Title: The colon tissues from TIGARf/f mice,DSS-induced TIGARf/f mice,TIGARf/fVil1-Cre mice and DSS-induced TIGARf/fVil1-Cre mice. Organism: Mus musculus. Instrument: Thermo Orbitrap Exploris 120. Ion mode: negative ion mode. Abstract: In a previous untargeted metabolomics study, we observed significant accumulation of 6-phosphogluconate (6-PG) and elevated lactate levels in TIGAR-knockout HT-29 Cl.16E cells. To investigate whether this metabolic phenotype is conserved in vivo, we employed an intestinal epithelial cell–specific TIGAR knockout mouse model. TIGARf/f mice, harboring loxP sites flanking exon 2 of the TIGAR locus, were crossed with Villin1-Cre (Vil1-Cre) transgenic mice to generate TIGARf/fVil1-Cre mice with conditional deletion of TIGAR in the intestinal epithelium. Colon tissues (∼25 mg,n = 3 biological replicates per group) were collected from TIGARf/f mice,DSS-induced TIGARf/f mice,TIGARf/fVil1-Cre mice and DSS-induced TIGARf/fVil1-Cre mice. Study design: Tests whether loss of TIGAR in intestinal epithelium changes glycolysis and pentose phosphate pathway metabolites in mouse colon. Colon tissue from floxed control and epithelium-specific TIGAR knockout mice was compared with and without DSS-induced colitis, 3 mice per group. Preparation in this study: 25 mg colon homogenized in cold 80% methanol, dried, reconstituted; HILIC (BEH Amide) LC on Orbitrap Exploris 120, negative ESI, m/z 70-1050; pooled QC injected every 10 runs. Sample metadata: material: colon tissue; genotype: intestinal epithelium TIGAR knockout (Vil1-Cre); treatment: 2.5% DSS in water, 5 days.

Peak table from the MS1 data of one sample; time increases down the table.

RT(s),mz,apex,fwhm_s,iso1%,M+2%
3,124.0016,2.4e5,54,-,-
4,119.0170,3.9e5,3,-,-
6,119.0170,4.0e5,2,9,-
12,119.0170,4.2e5,10,-,-
19,120.0316,3.3e5,3,-,-
20,119.0170,3.9e5,3,-,-
23,119.0170,3.9e5,5,-,-
27,112.9856,5.1e5,32,-,-
28,119.0170,4.0e5,2,10,-
31,119.0170,4.0e5,2,-,-
31,119.9470,3.4e5,16,-,-
32,119.0170,3.9e5,1,-,-
37,120.0316,3.3e5,6,-,-
38,181.9963,3.4e5,1,-,-
38,152.0128,1.6e5,2,-,-
39,321.0280,3.8e5,2,16,-
40,348.0382,1.9e5,2,-,-
40,150.0021,1.8e5,2,-,-
40,371.0042,3.1e5,1,19,-
40,266.0220,2.7e5,2,-,-
40,206.0108,2.2e5,2,-,-
42,305.0331,4.1e5,1,19,-
42,387.1556,1.8e5,1,-,-
42,210.0057,5.8e5,1,-,-
42,194.0108,4.9e5,1,13,-
42,320.0439,4.5e5,1,16,-
42,225.9829,1.3e6,1,9,-
42,145.9996,3.2e5,2,-,-
42,384.1816,2.0e5,2,-,-
42,169.0156,3.9e5,2,-,-
42,142.0047,3.8e5,2,-,-
43,169.9996,3.2e5,2,-,-
43,157.9996,2.3e5,1,-,-
43,165.0204,2.1e5,3,-,-
43,118.0047,2.1e5,1,-,-
43,179.0237,4.9e5,2,-,-
43,209.0235,1.6e5,1,-,-
43,440.2666,2.1e5,1,-,-
44,191.0016,1.3e6,2,17,-
44,527.2107,4.2e5,2,34,-
44,383.0099,3.2e5,2,-,-
44,340.0041,2.0e5,2,-,-
44,90.0098,1.6e5,2,-,-
44,117.9287,6.1e5,8,-,-
44,489.2593,5.7e5,1,39,-
44,148.9993,5.3e5,1,-,-
44,393.1372,2.8e5,2,23,-
44,98.9491,2.2e5,2,-,-
44,187.0261,1.8e5,2,-,-
45,105.9894,1.9e5,1,-,-
45,210.9945,6.6e5,2,-,-
45,239.0674,2.2e5,2,-,-
46,112.9993,1.8e5,2,-,-
46,94.0047,2.0e5,1,-,-
46,119.9470,3.2e5,8,-,-
46,348.0381,3.0e5,1,22,-
46,217.9765,1.7e5,1,-,-
47,202.9656,8.0e5,1,-,-
47,489.2773,8.2e5,2,31,-
47,351.0378,3.2e5,2,21,-
47,185.0104,2.5e5,3,-,-
47,218.9968,2.2e5,2,-,-
48,93.0094,2.9e5,2,-,-
48,204.9811,2.2e5,3,-,-
48,234.9836,4.5e5,1,-,-
48,183.0128,2.2e5,2,22,-
49,393.9872,3.1e5,1,18,-
49,282.1348,2.0e5,2,-,-
49,211.0361,1.7e5,2,-,-
49,200.9863,4.9e5,2,-,-
49,229.0540,2.0e5,2,-,-
49,439.2856,1.6e5,4,33,-
49,109.0295,4.3e5,1,-,-
49,105.9202,2.8e5,2,-,-
49,416.1533,2.2e5,1,-,-
50,230.9969,1.0e6,2,9,-
50,335.0596,8.2e5,1,17,-
50,199.0071,5.9e5,1,10,-
50,215.0020,3.0e5,2,-,-
50,151.0401,2.6e5,1,-,-
50,351.0180,2.4e5,1,-,-
50,244.9971,1.8e5,2,-,-
50,462.2048,1.7e5,1,-,-
50,269.0453,2.4e5,1,-,-
50,184.9843,2.2e5,1,-,-
50,408.0028,1.7e5,2,-,-
50,201.9815,1.7e5,1,-,-
50,377.9919,4.4e5,2,19,-
50,295.8386,2.4e5,2,-,-
50,534.2624,2.4e5,2,33,-
50,230.0129,2.2e5,1,-,-
51,421.2261,1.2e6,2,22,-
51,197.0204,6.8e5,1,7,-
51,355.1910,4.2e5,2,23,-
51,286.0003,2.4e5,2,-,-
51,121.0658,1.9e5,2,-,-
51,321.2106,1.3e6,1,19,4
51,661.4391,7.2e5,2,40,10
51,245.0125,3.7e5,2,-,-
51,377.0696,2.6e5,2,24,-
51,438.1013,1.8e5,1,-,-
51,232.9872,1.6e5,2,-,-
52,335.0232,3.4e5,2,-,-
52,375.1812,6.2e5,2,24,-
52,378.1561,3.4e5,1,-,-
52,135.9710,1.0e6,2,-,-
52,79.9573,6.2e5,2,-,-
52,366.0286,5.9e5,2,18,-
52,173.9908,3.8e5,1,-,-
52,323.1898,1.8e5,1,-,-
52,257.9690,8.5e5,2,-,-
52,279.1636,3.2e5,2,-,-
52,485.0684,1.7e5,1,-,-
52,212.0024,1.6e5,8,-,-
52,254.9945,1.5e5,2,-,-
53,558.2601,7.6e5,2,32,-
53,637.2886,6.2e5,2,30,-
53,571.2593,3.4e5,2,-,-
53,391.1766,2.9e5,2,-,-
53,839.1228,2.8e5,1,-,-
53,457.2510,2.0e5,1,-,-
53,458.2577,1.8e5,1,-,-
53,719.2914,1.7e5,1,-,-
53,394.1509,1.7e5,1,-,-
53,643.2374,1.6e5,2,-,-
53,347.1504,1.1e6,2,19,-
53,350.1248,5.3e5,2,-,-
53,683.1013,3.7e5,1,-,-
53,479.3196,2.3e5,1,-,-
53,854.1769,2.2e5,1,-,-
53,429.1532,2.1e5,2,-,-
53,915.2151,2.0e5,1,-,-
53,641.0907,1.3e6,1,40,20
53,477.3045,5.7e5,1,47,-
53,550.2815,5.0e5,1,20,-
53,787.1910,4.2e5,1,-,-
53,629.3104,3.4e5,1,-,-
53,790.1651,3.2e5,1,-,-
53,285.1345,3.1e5,1,-,-
53,851.2025,2.6e5,2,-,-
53,937.5811,2.6e5,1,-,-
53,677.4027,2.4e5,2,-,-
53,739.1726,1.9e5,1,-,-
53,563.2813,1.7e5,1,-,-
54,915.5983,8.8e5,2,56,18
54,224.0216,7.1e5,2,-,-
54,395.2435,6.8e5,3,26,-
54,153.0194,5.0e5,2,-,-
54,119.0170,4.8e5,15,-,-
54,723.1784,4.7e5,1,-,-
54,726.1528,3.4e5,1,-,-
54,253.0506,2.6e5,1,-,-
54,225.0251,2.4e5,3,-,-
54,461.2729,2.2e5,2,-,-
54,337.0389,1.7e5,5,-,-
54,290.1399,1.7e5,3,-,-
54,149.0096,1.5e5,2,-,-
54,659.1658,6.8e5,2,-,-
54,232.8591,6.8e5,1,-,-
54,158.9250,5.5e5,1,-,-
54,239.8866,3.7e5,1,-,-
54,711.2873,3.7e5,1,-,-
54,646.3475,3.1e5,1,-,-
54,313.0785,2.8e5,2,-,-
54,662.1403,2.8e5,2,-,-
54,346.1767,2.7e5,1,-,-
54,611.1481,2.2e5,1,-,-
54,180.8787,2.0e5,1,-,-
54,192.8836,1.6e5,1,-,-
54,190.8839,1.6e5,1,-,-
54,595.1536,8.9e5,1,19,-
54,91.0221,5.8e5,2,-,-
54,178.8804,4.1e5,2,-,-
54,547.1354,2.9e5,1,-,-
54,560.9621,2.8e5,1,-,-
54,297.0473,2.6e5,2,-,-
54,569.4366,2.3e5,1,-,-
54,594.9239,1.8e5,1,-,-
54,525.0046,1.6e5,1,-,-
54,531.1410,9.1e5,1,19,-
54,407.2951,8.9e5,1,35,-
54,498.9698,5.7e5,2,-,-
54,496.9724,5.6e5,1,-,-
54,463.0113,5.3e5,1,-,-
54,470.9126,4.9e5,1,-,-
54,532.9307,4.8e5,1,-,-
54,510.9880,4.4e5,1,-,-
54,530.9339,4.4e5,1,-,-
54,465.0088,4.2e5,1,-,-
54,580.3394,4.2e5,1,-,-
54,440.9463,4.0e5,1,-,-
54,512.9855,3.9e5,1,-,-
54,434.9543,3.3e5,1,-,-
54,486.9255,3.3e5,1,-,-
54,678.2966,3.2e5,1,-,-
54,546.9469,3.1e5,1,-,-
54,399.3265,3.1e5,1,-,-
54,494.9756,3.1e5,1,-,-
54,544.9497,3.1e5,1,-,-
54,506.8706,3.0e5,1,-,-
54,450.9670,2.8e5,1,-,-
54,484.9285,2.8e5,1,-,-
54,698.2874,2.7e5,1,-,-
54,477.0271,2.7e5,1,-,-
54,435.2030,2.7e5,2,-,-
54,452.9641,2.6e5,1,-,-
54,547.9241,2.6e5,1,-,-
54,461.0144,2.6e5,1,-,-
54,513.9635,2.6e5,1,-,-
54,551.9175,2.4e5,1,-,-
54,554.3368,2.4e5,1,-,-
54,598.1281,2.3e5,2,-,-
54,569.8670,2.2e5,1,-,-
54,503.9417,2.1e5,1,-,-
54,404.9877,2.1e5,1,-,-
54,507.3146,2.0e5,2,-,-
54,580.9077,2.0e5,1,-,-
54,527.3180,2.0e5,1,-,-
54,515.9601,1.9e5,1,-,-
54,581.8868,1.9e5,1,-,-
54,561.9411,1.9e5,1,-,-
54,508.8672,1.7e5,1,-,-
54,597.8987,1.7e5,1,-,-
54,578.1381,1.7e5,1,-,-
55,422.9355,7.6e5,1,-,-
55,424.9330,7.5e5,1,-,-
55,117.9287,7.2e5,12,-,-
55,436.9514,6.6e5,1,-,-
55,458.8939,6.3e5,1,-,-
55,438.9484,5.9e5,1,-,-
55,475.3098,5.8e5,1,40,-
55,472.9097,5.8e5,1,49,64
55,456.8970,5.7e5,1,-,-
55,482.9572,5.0e5,1,-,-
55,484.9541,5.0e5,1,-,-
55,460.8908,4.6e5,1,-,-
55,521.8898,4.6e5,1,-,-
55,535.9059,4.6e5,2,-,-
55,487.9287,4.2e5,1,-,-
55,501.9446,3.8e5,1,-,-
55,448.9959,3.5e5,1,-,-
55,499.9471,3.4e5,1,-,-
55,518.9149,3.4e5,1,-,-
55,519.8922,3.3e5,1,-,-
55,533.9085,3.2e5,1,-,-
55,426.9300,3.1e5,1,-,-
55,549.9216,3.1e5,1,-,-
55,420.9384,3.0e5,1,-,-
55,454.8998,3.0e5,1,-,-
55,450.9928,2.8e5,1,-,-
55,537.9026,2.7e5,1,-,-
55,516.9172,2.7e5,1,-,-
55,534.9279,2.6e5,1,-,-
55,490.8581,2.3e5,1,-,-
55,492.8550,2.3e5,1,-,-
55,480.9604,2.2e5,1,-,-
55,465.9866,1.8e5,1,-,-
55,481.9546,1.7e5,1,-,-
55,667.3317,1.4e6,1,53,-
55,545.2969,1.1e6,1,53,-
55,410.9169,7.3e5,1,-,-
55,408.9201,6.6e5,1,-,-
55,407.2475,6.0e5,1,-,-
55,442.8811,5.2e5,1,-,-
55,444.8783,5.2e5,1,-,-
55,233.1035,4.4e5,1,-,-
55,394.9043,4.2e5,1,-,-
55,761.4130,4.1e5,1,-,-
55,396.9019,4.1e5,1,-,-
55,468.9412,4.1e5,1,-,-
55,485.9315,3.6e5,1,-,-
55,361.1865,3.4e5,1,-,-
55,470.9381,2.9e5,1,-,-
55,523.8865,2.5e5,1,-,-
55,719.3142,2.4e5,2,-,-
55,217.0174,2.4e5,1,-,-
55,489.9257,1.9e5,1,-,-
55,561.2568,1.8e5,1,-,-
55,307.1224,1.8e5,1,-,-
55,239.0597,9.7e5,3,-,-
55,159.0851,9.5e5,1,-,-
55,459.2777,8.2e5,1,-,-
55,577.2335,7.0e5,2,-,-
55,705.3166,6.0e5,2,-,-
55,561.2872,5.8e5,1,-,-
55,159.0818,5.5e5,2,-,-
55,203.0020,5.0e5,2,-,-
55,120.0316,4.6e5,65,-,-
55,398.8983,2.8e5,1,-,-
55,224.0281,2.4e5,3,-,-
56,118.9926,1.3e6,2,-,-
56,425.2577,1.1e6,2,-,-
56,233.9714,1.0e6,2,-,-
56,163.1088,8.1e5,2,-,-
56,162.9824,8.0e5,2,-,-
56,84.8088,7.9e5,1,-,-
56,431.2466,7.3e5,1,-,-
56,179.1077,6.1e5,2,-,-
56,708.2903,5.9e5,1,68,-
56,449.2029,5.5e5,2,-,-
56,424.2102,4.9e5,2,-,-
56,343.0251,4.9e5,2,-,-
56,84.0091,3.4e5,3,-,-
56,338.2247,2.6e5,1,-,-
56,325.2174,9.3e5,2,-,-
56,119.9939,7.9e5,2,-,-
56,110.8130,7.9e5,1,-,-
56,483.2195,7.7e5,2,-,-
56,777.4834,6.0e5,1,-,-
56,486.2523,5.8e5,1,-,-
56,393.2489,5.5e5,2,-,-
56,292.1997,5.0e5,1,-,-
56,98.6120,4.4e5,1,-,-
56,787.3757,4.4e5,2,-,-
56,457.2628,3.8e5,2,-,-
56,371.2222,3.2e5,3,-,-
56,546.2190,3.0e5,2,-,-
56,289.1810,2.9e5,2,-,-
56,154.0146,2.7e5,2,-,-
56,367.2300,1.7e5,5,-,-
56,607.2537,1.0e6,2,51,-
56,165.0409,6.4e5,2,-,-
56,560.1875,5.6e5,1,-,-
56,465.2291,4.1e5,2,-,-
56,697.3993,4.1e5,1,-,-
56,623.2269,3.8e5,2,-,-
56,168.0315,6.5e5,2,-,-
56,929.4574,5.4e5,1,-,-
56,543.1722,3.7e5,2,-,-
56,203.0741,2.4e5,2,-,-
57,819.4399,1.1e6,1,75,54
57,655.4216,9.8e5,2,39,-
57,401.2000,6.3e5,1,-,-
57,219.1755,5.4e5,1,-,-
57,411.1614,1.3e6,1,28,44
57,582.2411,1.1e6,2,43,-
57,564.3441,1.0e6,1,-,-
57,457.1880,9.7e5,1,-,-
57,519.2448,8.3e5,1,50,-
57,353.2143,6.1e5,2,-,-
57,495.1721,5.8e5,1,-,-
57,297.1861,4.2e5,2,-,-
57,669.2787,3.1e5,1,-,-
57,116.9725,1.8e5,1,-,-
57,786.5075,1.0e6,2,46,-
57,726.3018,1.0e6,2,74,-
57,91.0221,9.0e5,1,-,-
57,283.1705,8.6e5,1,-,-
57,313.0783,4.5e5,1,-,-
57,827.1822,4.0e5,1,-,-
57,297.0473,3.2e5,1,-,-
57,162.9029,2.6e5,1,-,-
57,299.1654,2.1e5,1,-,-
57,164.8999,2.1e5,1,-,-
57,307.1222,1.3e6,1,-,-
57,762.5069,7.7e5,2,-,-
57,469.2836,7.6e5,1,-,-
57,277.1660,5.8e5,1,-,-
57,119.0170,4.6e5,10,-,-
57,157.1234,3.6e5,8,-,-
57,167.1441,3.6e5,1,-,-
57,369.2059,3.1e5,3,-,-
57,247.8924,2.2e5,1,-,-
57,154.0635,2.1e5,1,-,-
57,760.4905,1.9e5,1,-,-
58,289.1661,1.1e6,1,-,-
58,203.0020,9.7e5,1,-,-
58,611.0959,5.6e5,1,-,-
58,235.1703,5.2e5,1,-,-
58,175.0639,4.3e5,1,-,-
58,212.0751,1.8e5,1,-,-
58,209.9490,1.3e6,14,-,-
58,424.1775,7.5e5,2,-,-
58,388.1551,7.4e5,1,-,-
58,580.3396,6.8e5,1,-,-
58,242.1761,5.9e5,2,-,-
58,431.2599,5.3e5,1,-,-
58,415.2301,4.9e5,1,-,-
58,509.3306,3.4e5,2,-,-
58,395.2437,7.5e5,1,-,-
58,596.3344,5.1e5,1,-,-
58,495.3145,3.6e5,1,-,-
58,182.0095,3.5e5,4,-,-
58,538.2327,3.5e5,1,-,-
58,171.1027,2.3e5,7,-,-
58,144.8664,1.9e5,4,-,-
59,217.0720,1.3e6,2,-,-
59,437.2397,1.3e6,1,-,-
59,403.1791,1.2e6,2,-,-
59,75.2922,1.1e6,2,-,-
59,285.1345,8.9e5,2,-,-
59,305.1592,8.1e5,1,-,-
59,557.4061,7.3e5,2,-,-
59,483.3145,6.6e5,2,-,-
59,475.2364,6.6e5,2,-,-
59,234.1497,6.6e5,1,-,-
59,263.1653,6.4e5,2,-,-
59,417.2501,6.2e5,2,-,-
59,418.1051,6.0e5,2,-,-
59,404.1812,5.8e5,2,-,-
